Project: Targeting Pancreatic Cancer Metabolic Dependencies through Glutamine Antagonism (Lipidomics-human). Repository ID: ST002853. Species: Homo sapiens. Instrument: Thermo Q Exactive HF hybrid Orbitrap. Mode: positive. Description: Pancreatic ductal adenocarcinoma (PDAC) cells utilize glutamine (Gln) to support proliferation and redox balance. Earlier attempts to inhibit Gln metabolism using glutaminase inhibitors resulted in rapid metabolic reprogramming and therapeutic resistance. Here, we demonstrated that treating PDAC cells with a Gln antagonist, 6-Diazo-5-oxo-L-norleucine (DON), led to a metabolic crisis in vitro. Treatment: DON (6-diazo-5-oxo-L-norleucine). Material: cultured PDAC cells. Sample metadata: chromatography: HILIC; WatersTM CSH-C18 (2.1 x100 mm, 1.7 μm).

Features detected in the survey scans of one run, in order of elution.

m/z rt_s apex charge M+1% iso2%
170.093 608 1.3e5 - - -
198.097 608 9.6e4 - - -
145.050 608 8.1e4 - - -
247.079 608 7.7e4 - - -
264.108 608 5.0e4 - - -
204.087 608 3.6e4 - - -
286.114 608 3.1e4 - - -
99.045 608 2.5e4 - - -
274.092 609 6.5e4 - - -
80.949 609 6.0e4 - - -
186.160 609 2.4e4 - - -
302.071 610 5.4e4 - - -
173.916 610 4.4e4 - - -
138.055 610 2.7e4 - - -
207.087 612 1.5e5 1 7 -
100.076 612 1.1e5 - - -
212.151 614 9.1e4 1 7 -
207.098 614 4.4e4 - - -
214.943 614 4.0e4 - - -
242.123 614 3.9e4 - - -
711.068 614 3.1e4 - - -
171.065 614 3.0e4 - - -
313.983 614 2.6e4 - - -
216.940 614 2.6e4 - - -
175.913 614 2.5e4 - - -
380.111 614 2.3e4 - - -
168.961 615 6.5e4 - - -
168.077 615 5.9e4 - - -
338.050 615 5.6e4 - - -
340.047 615 4.9e4 - - -
209.988 615 4.2e4 - - -
713.066 615 3.8e4 - - -
715.063 615 3.2e4 - - -
196.007 615 3.1e4 - - -
143.004 615 2.9e4 - - -
336.052 615 2.8e4 - - -
177.044 615 2.8e4 - - -
144.150 615 2.7e4 - - -
230.114 615 2.7e4 - - -
152.983 615 2.5e4 - - -
182.033 616 1.3e5 - - -
224.212 616 1.3e5 - - -
212.041 616 8.3e4 - - -
174.995 616 7.7e4 - - -
117.955 616 5.3e4 - - -
194.010 616 4.3e4 - - -
170.958 616 3.9e4 - - -
147.022 616 3.7e4 - - -
179.041 616 3.4e4 - - -
165.076 616 3.3e4 - - -
287.060 616 2.9e4 - - -
304.086 616 2.9e4 - - -
211.985 616 2.6e4 - - -
252.904 616 2.5e4 - - -
83.050 616 2.5e4 - - -
183.087 618 1.6e5 - - -
141.007 618 8.4e4 - - -
111.044 618 4.8e4 - - -
129.055 618 4.5e4 - - -
266.884 618 2.4e4 - - -
241.032 619 2.7e4 - - -
184.030 620 6.0e4 - - -
349.117 623 1.2e5 1 10 -
90.056 623 2.9e4 - - -
126.066 623 2.3e4 - - -
185.165 624 1.9e5 1 8 -
333.569 624 2.3e4 - - -
97.029 627 1.7e5 - - -
180.951 628 1.1e5 - - -
182.948 628 8.0e4 - - -
214.975 628 2.9e4 - - -
184.947 628 2.6e4 - - -
252.144 630 1.4e5 - - -
198.063 630 3.9e4 - - -
199.075 630 3.4e4 - - -
116.002 631 4.7e4 - - -
100.025 631 4.5e4 - - -
155.982 632 6.0e4 - - -
236.150 632 3.8e4 2 27 -
212.986 632 2.5e4 - - -
128.954 634 6.8e4 - - -
197.009 634 6.6e4 - - -
171.960 634 6.1e4 - - -
191.103 634 5.2e4 - - -
137.984 634 4.9e4 - - -
284.197 634 4.7e4 1 19 -
96.958 634 4.6e4 - - -
130.933 634 2.8e4 - - -
195.975 634 2.4e4 - - -
303.110 635 1.0e5 1 12 -
161.092 635 4.6e4 - - -
162.929 635 3.4e4 - - -
122.007 635 3.0e4 - - -
243.043 636 1.5e5 - - -
339.086 636 1.2e5 1 11 56
165.001 636 2.9e4 - - -
166.980 638 1.6e5 - - -
301.113 638 1.2e5 - - -
128.071 638 6.1e4 - - -
247.050 638 4.4e4 - - -
140.002 639 1.2e5 - - -
337.089 639 1.1e5 - - -
180.979 639 5.9e4 - - -
305.108 639 4.8e4 - - -
184.046 639 4.1e4 - - -
98.976 639 2.3e4 - - -
113.108 642 1.0e5 - - -
180.087 642 4.7e4 - - -
288.086 642 3.2e4 - - -
202.069 642 3.1e4 - - -
211.144 643 1.7e5 - - -
309.129 643 8.6e4 - - -
125.000 643 7.9e4 - - -
143.019 643 3.7e4 - - -
143.011 643 3.6e4 - - -
419.126 643 3.1e4 - - -
203.000 643 3.0e4 - - -
148.043 643 2.9e4 - - -
375.198 643 2.4e4 - - -
244.079 645 1.0e5 - - -
198.097 645 8.4e4 - - -
302.070 645 3.4e4 - - -
215.063 645 2.9e4 - - -
351.068 646 1.9e5 - - -
164.029 646 1.5e5 - - -
77.732 646 8.0e4 - - -
307.026 646 6.8e4 - - -
457.133 646 5.4e4 - - -
441.155 646 3.3e4 - - -
391.101 646 3.1e4 - - -
158.030 646 2.6e4 - - -
338.076 646 2.6e4 - - -
336.097 648 2.0e5 1 23 -
142.048 648 1.9e5 - - -
77.766 648 1.9e5 - - -
74.072 648 1.4e5 - - -
125.071 648 1.4e5 - - -
102.074 648 1.3e5 - - -
235.080 648 1.2e5 - - -
121.491 648 1.1e5 - - -
214.067 648 1.1e5 - - -
77.777 648 6.5e4 - - -
270.585 648 6.4e4 - - -
85.029 648 6.3e4 - - -
540.177 648 5.9e4 - - -
299.052 648 5.8e4 - - -
77.731 648 5.6e4 - - -
497.039 648 5.4e4 - - -
546.181 648 5.3e4 - - -
104.126 648 5.0e4 - - -
77.770 648 4.9e4 - - -
468.140 648 4.9e4 - - -
393.106 648 4.8e4 - - -
77.788 648 3.3e4 - - -
402.132 648 3.1e4 - - -
220.006 648 2.5e4 - - -
77.765 649 1.8e5 - - -
396.128 649 1.8e5 1 12 -
330.139 649 1.6e5 - - -
77.743 649 1.6e5 - - -
180.062 649 1.5e5 - - -
485.971 649 1.3e5 - - -
278.575 649 1.2e5 - - -
269.095 649 1.2e5 2 34 -
251.124 649 1.1e5 - - -
121.447 649 1.1e5 - - -
283.110 649 1.0e5 - - -
77.776 649 1.0e5 - - -
491.178 649 9.6e4 - - -
98.061 649 7.5e4 - - -
77.764 649 6.9e4 - - -
199.039 649 6.9e4 - - -
257.206 649 6.1e4 - - -
421.131 649 6.0e4 - - -
259.018 649 6.0e4 - - -
77.721 649 5.7e4 - - -
515.212 649 5.6e4 - - -
199.056 649 5.6e4 - - -
236.073 649 5.5e4 - - -
198.043 649 4.3e4 - - -
120.378 649 4.0e4 - - -
163.133 649 4.0e4 - - -
537.155 649 3.9e4 - - -
257.960 649 3.5e4 - - -
183.194 649 3.4e4 - - -
121.580 649 3.2e4 - - -
344.072 649 2.6e4 - - -
77.744 651 1.9e5 - - -
121.491 651 1.8e5 - - -
399.137 651 1.8e5 1 24 -
277.083 651 1.7e5 - - -
280.007 651 1.6e5 - - -
97.077 651 1.4e5 - - -
121.063 651 1.4e5 - - -
86.061 651 1.2e5 - - -
257.128 651 1.1e5 - - -
230.044 651 1.1e5 - - -
280.178 651 1.1e5 - - -
262.103 651 1.1e5 - - -
415.114 651 9.8e4 - - -
